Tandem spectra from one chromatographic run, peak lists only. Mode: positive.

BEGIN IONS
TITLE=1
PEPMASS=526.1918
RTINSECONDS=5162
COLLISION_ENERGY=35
171.1880 8
196.9838 12
235.0872 15
236.1591 9
267.1261 15
293.0521 17
305.1232 15
312.3198 9
335.3275 16
346.0480 8
352.3730 8
368.0822 12
378.8339 8
401.4865 12
410.3821 8
425.4188 7
438.1436 14
444.0583 6
452.1370 6
463.8946 8
466.8605 11
477.1464 13
483.9959 5
491.1782 12
497.4096 6
507.5874 100
508.4982 30
509.3022 28
END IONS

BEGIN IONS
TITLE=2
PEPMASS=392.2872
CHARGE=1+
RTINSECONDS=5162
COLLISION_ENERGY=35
139.0251 6
148.9174 100
149.8895 41
155.0312 8
157.1554 7
166.8041 12
167.9725 10
170.9692 6
205.1043 7
216.0109 8
252.2175 6
261.0127 5
277.2957 5
278.9858 21
280.0101 12
292.2681 5
295.1054 5
325.0241 6
330.1548 5
332.2734 8
343.3537 8
346.1786 5
348.0406 9
349.7375 7
356.8951 18
363.9917 8
374.2548 50
375.2161 31
END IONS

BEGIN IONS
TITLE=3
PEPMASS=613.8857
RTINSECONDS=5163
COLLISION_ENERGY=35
211.1420 17
226.9531 17
281.1959 16
297.3032 17
311.1605 26
313.3329 13
323.3934 18
327.2600 17
347.3339 15
351.1641 56
356.9838 19
365.3613 38
369.0037 16
397.0889 15
403.3679 21
409.3505 16
423.0822 29
453.4310 14
457.3951 18
469.3610 16
483.3723 23
495.2905 36
525.2496 32
533.3385 18
595.1235 100
595.9161 21
596.7548 33
604.6635 36
END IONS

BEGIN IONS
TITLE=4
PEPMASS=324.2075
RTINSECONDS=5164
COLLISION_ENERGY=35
268.1148 100
END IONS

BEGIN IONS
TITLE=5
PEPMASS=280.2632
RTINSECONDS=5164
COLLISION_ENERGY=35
151.1320 5
165.1019 5
179.0993 5
184.1091 5
193.0409 5
236.1840 6
245.1780 41
249.0709 10
262.0056 10
263.1385 100
264.2372 5
265.0135 21
END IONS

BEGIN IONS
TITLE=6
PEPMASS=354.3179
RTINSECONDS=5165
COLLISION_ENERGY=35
295.2394 8
313.2832 100
331.0629 48
336.2498 81
337.0422 6
END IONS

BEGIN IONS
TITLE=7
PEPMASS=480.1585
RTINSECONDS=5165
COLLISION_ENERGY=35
158.9468 9
213.9892 10
220.1532 11
277.0451 14
282.0970 11
293.1988 15
305.0939 11
307.2401 8
308.9788 19
310.0815 11
333.1626 11
335.3169 7
379.1172 15
381.0265 8
386.2871 8
388.4350 9
391.3447 11
394.4003 14
403.2299 8
416.1588 24
421.3913 23
434.2367 16
436.3717 8
444.6537 9
448.5215 11
461.5436 100
462.3077 61
463.1075 7
END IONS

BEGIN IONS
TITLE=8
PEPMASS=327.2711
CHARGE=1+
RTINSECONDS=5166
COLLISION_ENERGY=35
137.0697 4
144.9711 5
175.0599 4
183.0858 7
197.0567 4
229.2844 5
251.0815 8
252.9859 39
255.1752 18
282.8671 5
293.0915 5
301.3342 5
309.1967 4
311.1356 100
312.1116 5
END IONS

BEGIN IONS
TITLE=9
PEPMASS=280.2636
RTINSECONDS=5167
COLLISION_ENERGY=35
134.9824 4
149.0244 6
150.9130 4
161.0738 4
165.0522 6
170.1513 4
184.2066 6
193.0255 5
194.0929 7
235.7910 5
245.2174 59
248.9606 11
262.1054 13
263.2210 100
265.0424 13
END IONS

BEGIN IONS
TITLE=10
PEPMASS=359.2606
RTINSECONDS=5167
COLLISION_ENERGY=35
251.2455 16
265.2913 8
290.7539 5
341.1777 100
END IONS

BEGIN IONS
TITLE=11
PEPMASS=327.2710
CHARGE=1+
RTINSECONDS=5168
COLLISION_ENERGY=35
215.1096 5
229.1655 4
250.9207 15
252.8344 26
255.2365 10
293.2610 4
311.2121 100
312.1498 6
END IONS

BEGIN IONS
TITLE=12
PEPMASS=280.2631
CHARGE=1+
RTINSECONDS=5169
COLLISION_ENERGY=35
128.1166 5
165.1065 5
170.0079 4
175.2268 5
205.8894 4
245.2016 70
249.2045 4
262.1365 12
263.1768 100
265.0107 15
END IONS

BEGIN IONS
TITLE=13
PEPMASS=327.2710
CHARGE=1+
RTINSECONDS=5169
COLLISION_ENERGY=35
213.1459 4
214.1271 6
228.0058 6
250.2165 6
310.1772 100
311.1521 8
END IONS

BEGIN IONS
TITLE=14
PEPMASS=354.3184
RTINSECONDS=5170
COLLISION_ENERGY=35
295.2012 6
313.2203 100
331.2124 29
336.3040 82
END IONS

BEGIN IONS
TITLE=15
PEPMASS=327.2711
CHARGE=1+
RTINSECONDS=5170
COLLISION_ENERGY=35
136.9904 4
174.9928 5
183.1299 4
199.0411 4
229.0049 4
250.9295 19
252.8591 30
255.2688 11
293.3329 6
297.2767 5
311.0971 100
312.1656 8
END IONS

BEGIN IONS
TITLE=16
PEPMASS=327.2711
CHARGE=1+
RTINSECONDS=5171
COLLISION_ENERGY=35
213.1799 4
228.1432 6
250.1863 9
282.2630 7
299.9647 4
310.2814 100
311.2726 6
END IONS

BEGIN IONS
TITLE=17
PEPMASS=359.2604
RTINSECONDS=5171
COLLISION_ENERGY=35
177.0665 5
251.2271 24
323.3848 8
341.1170 100
END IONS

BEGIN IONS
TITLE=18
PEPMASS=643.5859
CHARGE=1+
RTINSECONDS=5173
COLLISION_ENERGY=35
194.9371 25
205.1088 40
249.0392 36
319.1111 38
340.9474 27
347.0821 25
356.2289 38
373.1791 25
410.9212 36
422.3831 34
459.3181 28
468.6622 35
475.5155 32
511.4611 67
513.3204 49
537.3491 33
551.5638 32
555.3746 28
562.4246 27
569.3845 87
583.4089 30
585.5720 48
590.0518 25
595.7264 48
610.2629 37
613.5933 41
625.1508 100
626.0834 62
END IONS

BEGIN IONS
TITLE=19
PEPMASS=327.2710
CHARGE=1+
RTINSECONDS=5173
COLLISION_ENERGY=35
214.0627 7
228.1264 5
250.1715 5
282.1356 5
292.1976 5
310.1907 100
311.1882 7
END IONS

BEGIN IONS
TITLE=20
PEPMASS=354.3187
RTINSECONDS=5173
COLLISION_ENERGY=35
295.1194 8
313.2100 100
331.0430 51
336.2964 83
END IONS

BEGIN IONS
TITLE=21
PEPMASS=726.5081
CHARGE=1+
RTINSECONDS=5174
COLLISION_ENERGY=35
238.7944 13
277.2345 11
399.2929 19
404.3158 11
425.0656 35
427.2246 12
437.6627 16
440.3335 16
441.2101 26
443.4242 12
450.3558 18
464.3054 23
471.7875 15
580.3825 19
597.4857 100
609.3067 14
624.1795 17
628.3723 18
636.3078 17
647.4551 42
664.7316 14
666.5309 25
680.4988 16
690.9767 33
695.3123 37
696.5510 28
708.3553 85
709.1131 100
END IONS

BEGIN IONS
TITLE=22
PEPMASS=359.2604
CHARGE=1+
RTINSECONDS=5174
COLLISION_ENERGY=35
121.0233 5
186.8482 4
200.8683 5
247.2935 6
251.1770 16
270.9646 8
313.1594 5
323.2585 11
341.1938 100
END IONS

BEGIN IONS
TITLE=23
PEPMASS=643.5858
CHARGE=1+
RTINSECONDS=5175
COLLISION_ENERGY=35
249.1298 26
281.0810 30
284.9328 19
300.2575 19
311.1593 19
327.1215 18
341.2709 37
363.1392 34
380.4605 30
395.2719 22
397.2543 22
421.2795 23
425.4420 25
451.2099 20
453.3032 22
467.2726 33
513.4016 22
523.4203 20
527.1088 23
537.4820 25
545.5008 23
553.1717 19
555.3524 48
585.6939 23
599.5621 31
611.3355 48
625.1528 100
625.8643 32
END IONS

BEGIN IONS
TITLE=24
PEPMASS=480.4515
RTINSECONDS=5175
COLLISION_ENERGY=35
168.9032 6
249.1049 6
254.1927 10
279.8723 6
293.6796 15
309.0698 5
321.3674 5
322.3336 5
343.3730 5
344.1883 6
351.1394 6
366.3138 7
368.2227 7
377.3512 6
378.4317 5
392.4283 16
393.4825 6
395.3666 8
406.3824 7
413.1353 12
418.4242 7
420.0550 22
422.4375 10
427.6511 6
433.9446 23
445.3390 13
462.3156 100
463.2493 21
END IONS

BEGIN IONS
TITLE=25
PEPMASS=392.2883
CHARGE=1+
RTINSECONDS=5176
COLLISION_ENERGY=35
125.1414 7
148.9520 100
150.0589 50
167.8624 7
188.9566 9
238.1861 4
250.2292 6
266.0376 8
273.0964 6
278.9810 27
280.1668 9
289.2755 4
314.8557 5
326.9479 4
330.3217 7
333.0682 30
334.1974 23
335.0537 10
343.2231 30
350.2031 17
350.8188 7
356.0757 9
356.9819 13
361.8610 5
373.3091 14
374.3876 65
375.1685 29
END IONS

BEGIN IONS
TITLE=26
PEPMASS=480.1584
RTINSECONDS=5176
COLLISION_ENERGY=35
181.1089 25
221.2137 14
231.0277 16
237.0143 16
249.1674 24
253.2999 20
256.2167 13
267.2816 25
307.1266 13
314.1873 13
319.3208 16
322.3410 16
346.1712 13
350.2664 14
360.2242 19
363.1465 20
380.2354 37
420.2288 50
422.2855 17
433.9685 36
435.0725 17
438.2122 23
445.0822 69
451.2693 17
461.2972 100
462.5234 96
463.2459 91
467.8455 46
END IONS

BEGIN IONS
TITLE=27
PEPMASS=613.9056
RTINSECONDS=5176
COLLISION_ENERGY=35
205.2397 16
283.1516 13
291.3050 13
294.9572 16
308.1178 17
309.2685 13
311.2415 16
327.3156 21
356.2701 14
381.0116 13
405.1269 15
423.3484 18
451.1127 23
463.5178 15
465.5107 20
481.2764 19
499.4188 26
523.4058 19
553.5089 29
554.3856 35
557.2828 16
560.1902 14
570.3065 16
577.4296 24
578.2463 30
579.2968 17
595.1864 53
596.2579 100
END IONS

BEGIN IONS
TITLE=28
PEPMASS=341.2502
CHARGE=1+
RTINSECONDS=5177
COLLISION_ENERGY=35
307.2549 7
325.1638 100
END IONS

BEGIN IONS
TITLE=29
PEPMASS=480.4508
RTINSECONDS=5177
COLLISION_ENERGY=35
150.9993 10
225.0997 11
280.2674 14
285.2089 13
293.3292 16
297.3472 11
310.3636 9
321.2866 23
335.1202 10
336.3177 9
350.1331 15
353.0870 11
364.4500 13
365.4323 21
375.1867 16
393.4001 9
395.2878 9
416.2119 8
421.1739 10
423.2739 8
425.4620 13
432.4179 9
433.9218 20
435.1306 13
444.4305 18
462.2549 100
463.2779 41
464.4780 8
END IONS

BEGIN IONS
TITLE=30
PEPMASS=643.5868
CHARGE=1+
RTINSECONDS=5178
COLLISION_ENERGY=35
237.2607 19
293.2647 36
302.1797 22
323.1702 23
383.3680 48
399.3057 41
409.3478 28
413.1292 45
435.4581 21
439.3191 43
440.1709 20
453.3190 100
465.2948 23
470.4643 27
511.3667 41
530.0440 36
531.5830 24
533.3674 22
545.4432 28
555.5208 41
567.2502 27
569.3224 96
585.6202 20
600.3109 34
607.5871 70
608.3452 27
625.7745 27
626.5184 47
END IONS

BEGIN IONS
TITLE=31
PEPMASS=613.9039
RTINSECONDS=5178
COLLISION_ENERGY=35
182.8732 24
235.2413 35
295.2230 38
309.1588 62
328.8940 24
339.7914 27
341.1232 26
361.6953 52
381.3083 32
391.0668 27
393.1282 43
395.4660 32
397.1982 56
411.3730 45
423.2214 32
481.3694 47
483.1776 43
493.2587 50
507.4499 56
525.3702 41
531.5256 26
533.3187 25
539.3069 38
553.3278 84
555.4183 53
582.9651 26
595.3221 80
596.2127 100
END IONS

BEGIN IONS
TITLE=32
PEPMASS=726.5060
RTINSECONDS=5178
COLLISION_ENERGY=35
327.1141 5
354.3140 10
399.0795 7
408.3856 9
415.3988 5
445.0642 11
460.1622 9
461.4910 5
470.1840 9
471.2694 5
524.0659 8
560.3578 14
579.5657 9
589.1874 5
593.6629 6
594.5077 11
597.4555 100
598.0991 5
620.5010 6
624.1385 17
631.0527 7
647.5911 11
666.2391 8
673.1188 7
677.2944 6
707.8867 12
708.7374 22
709.6805 17
END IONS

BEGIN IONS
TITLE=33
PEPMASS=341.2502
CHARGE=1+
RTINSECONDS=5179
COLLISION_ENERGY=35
135.0298 4
247.2466 9
305.3161 4
323.1895 100
END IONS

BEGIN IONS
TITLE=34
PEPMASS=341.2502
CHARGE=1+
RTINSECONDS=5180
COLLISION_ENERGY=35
307.2401 7
325.2039 100
END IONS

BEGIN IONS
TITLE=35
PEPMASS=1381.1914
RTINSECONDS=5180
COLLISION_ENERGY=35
803.8535 100
859.3441 65
END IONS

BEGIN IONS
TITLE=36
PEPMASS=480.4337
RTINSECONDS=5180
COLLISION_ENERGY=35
139.1223 11
155.0016 8
157.0476 6
164.9804 24
168.9624 13
217.1618 11
277.0605 15
279.0605 9
308.2475 20
318.9627 13
322.2166 8
334.3986 7
340.6515 6
350.1916 13
354.0136 9
380.2550 9
381.4659 8
392.4186 8
400.4059 15
402.8157 16
422.1936 15
434.0552 9
434.8103 8
435.8807 10
439.1039 33
444.3981 22
462.3211 100
463.3456 39
END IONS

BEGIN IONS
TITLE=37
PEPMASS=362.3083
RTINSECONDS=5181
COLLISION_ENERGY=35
125.0453 5
137.0106 7
168.8431 8
169.8977 4
181.1873 5
255.0862 15
294.6810 6
297.1799 7
300.2916 4
301.1607 7
302.0791 4
303.0700 6
304.9248 23
316.0354 10
316.8165 15
318.7057 17
327.0803 6
331.1754 15
344.3363 100
345.3158 34
END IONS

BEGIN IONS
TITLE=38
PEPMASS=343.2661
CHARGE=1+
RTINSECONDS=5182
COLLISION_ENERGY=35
307.2441 8
325.2342 100
END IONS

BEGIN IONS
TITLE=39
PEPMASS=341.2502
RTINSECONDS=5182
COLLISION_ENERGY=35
305.2700 5
323.3503 100
END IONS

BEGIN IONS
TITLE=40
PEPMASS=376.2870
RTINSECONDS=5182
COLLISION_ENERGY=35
114.9436 12
118.1359 9
124.9503 9
127.0727 10
137.0090 10
162.0925 5
169.0434 6
195.1548 24
205.1752 7
245.8523 4
255.2045 24
263.2277 12
269.2750 15
314.8940 16
316.1768 19
323.1961 10
324.6679 11
327.2284 26
334.3007 11
335.0249 4
340.8870 28
343.4212 12
345.0733 7
348.2492 12
358.3515 100
359.0886 45
END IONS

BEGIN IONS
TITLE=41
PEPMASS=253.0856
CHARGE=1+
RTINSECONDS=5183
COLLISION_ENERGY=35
80.9703 5
102.9118 8
109.1149 9
120.9859 6
141.0147 4
149.0510 7
151.0163 100
152.0806 5
167.0347 8
175.0067 14
177.0594 4
193.1561 10
194.9816 21
196.1115 5
197.0054 17
207.1552 8
211.0802 15
217.1841 16
225.0989 20
234.2630 22
235.2665 65
END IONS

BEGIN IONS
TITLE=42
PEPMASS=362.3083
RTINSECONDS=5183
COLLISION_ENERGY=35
154.8009 7
155.8936 13
193.0498 5
214.9818 14
240.9186 4
257.1699 5
268.2834 9
284.2704 7
285.0612 11
301.3597 5
304.2986 16
305.0933 20
313.1962 6
316.1900 13
327.1701 8
331.1141 8
344.4241 100
345.2430 25
END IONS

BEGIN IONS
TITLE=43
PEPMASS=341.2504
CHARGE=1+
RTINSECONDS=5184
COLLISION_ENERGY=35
121.0171 5
247.2487 7
305.2996 5
323.2118 100
END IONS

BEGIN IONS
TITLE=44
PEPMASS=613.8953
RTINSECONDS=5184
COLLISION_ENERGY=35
264.2108 36
275.9697 28
297.0038 38
309.2878 28
335.1979 48
337.1951 46
367.3010 25
377.2875 26
381.2264 25
407.2133 33
421.2095 25
425.3558 35
426.8812 42
441.4283 34
443.8889 26
451.1804 24
453.3575 26
483.4764 53
509.3726 33
514.9752 42
521.3026 47
535.5394 26
539.2774 28
553.3193 67
555.2545 35
568.4265 47
573.1856 30
595.2570 100
END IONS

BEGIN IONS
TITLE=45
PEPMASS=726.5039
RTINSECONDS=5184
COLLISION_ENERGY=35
277.0935 10
287.0554 6
424.9647 9
433.5186 17
440.9701 15
471.4836 12
473.0701 10
477.3313 15
480.5527 8
494.5898 10
506.4796 13
511.2535 6
541.3046 15
552.2295 6
554.4713 7
568.4599 9
576.2712 16
585.5824 16
594.1682 6
597.6624 100
622.9677 12
665.4706 7
666.2475 23
681.4672 23
682.6164 15
695.4619 72
708.6039 76
709.5249 18
END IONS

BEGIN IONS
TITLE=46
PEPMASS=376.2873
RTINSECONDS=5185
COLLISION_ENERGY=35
113.1333 5
115.0133 4
126.9518 7
133.1511 10
149.0474 10
153.9702 5
167.2083 5
168.8953 6
183.2132 6
197.1577 6
225.0911 7
239.0025 5
255.2149 8
265.0106 7
268.2265 5
269.3169 9
294.9513 5
318.3066 4
319.2831 9
320.3392 14
323.3017 6
326.9692 26
330.1880 14
330.9755 5
341.2417 19
345.0272 64
358.3784 100
359.0893 55
END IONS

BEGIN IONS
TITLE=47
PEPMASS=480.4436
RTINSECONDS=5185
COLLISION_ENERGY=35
234.9703 8
237.0853 9
254.1020 5
267.1167 5
286.2904 6
319.2144 10
322.3506 11
333.2749 6
352.8712 6
362.1641 6
363.0860 6
374.3424 9
377.0961 5
390.3940 14
392.0954 8
401.7491 6
407.3348 6
420.2490 7
421.8022 9
423.2266 17
427.0695 6
429.3623 9
435.2690 10
444.4438 9
445.3735 8
461.6522 5
462.2909 100
463.3927 64
END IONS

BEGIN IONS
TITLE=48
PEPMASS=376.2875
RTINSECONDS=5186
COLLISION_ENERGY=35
114.9773 13
165.1863 16
169.1387 27
170.0742 22
224.8437 27
228.1129 24
240.2212 15
244.0597 13
262.9218 18
288.3358 17
291.1989 15
293.1697 17
300.7864 18
313.1397 13
316.3229 15
318.9174 100
327.3351 45
330.1550 18
330.9344 12
332.2336 15
336.2836 13
341.1571 39
342.1315 27
344.7242 29
346.0155 21
358.1175 97
359.1096 48
360.1735 13
END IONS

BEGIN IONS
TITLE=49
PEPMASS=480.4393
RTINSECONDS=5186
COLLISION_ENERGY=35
178.1267 9
184.1786 7
217.2580 7
233.2504 9
262.2632 22
266.2814 8
281.3268 6
289.0074 7
292.3283 10
333.1111 7
348.3020 19
363.2822 6
377.9541 7
391.3429 22
399.2245 10
407.4079 13
416.6529 11
417.3330 16
420.2633 21
423.3147 28
426.1211 8
431.2386 8
439.1728 15
444.9843 26
451.3964 8
462.3415 100
463.2843 36
464.2304 7
END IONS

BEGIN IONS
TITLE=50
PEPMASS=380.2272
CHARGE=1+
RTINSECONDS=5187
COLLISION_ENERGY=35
132.9412 7
208.9176 6
217.9251 5
222.2373 8
228.2186 5
229.0587 5
278.7972 6
304.3584 5
309.3266 5
309.9774 7
327.2909 6
341.8897 8
344.1229 4
345.1050 4
362.1342 100
363.2263 12
365.1425 6
370.7916 9
END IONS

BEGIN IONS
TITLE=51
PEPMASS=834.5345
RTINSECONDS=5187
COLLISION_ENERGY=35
259.3271 7
266.2727 5
313.3356 13
335.3672 22
382.1838 8
389.4333 7
483.2434 7
539.3325 12
561.3603 18
573.5703 35
591.2474 28
745.2457 6
746.4172 6
756.6558 8
799.1364 31
801.2939 8
817.2171 100
END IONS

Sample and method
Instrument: LTQ-FT (Thermo Fisher Scientific)
Run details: blank or medium control
Study: LC-MS analysis of parsley
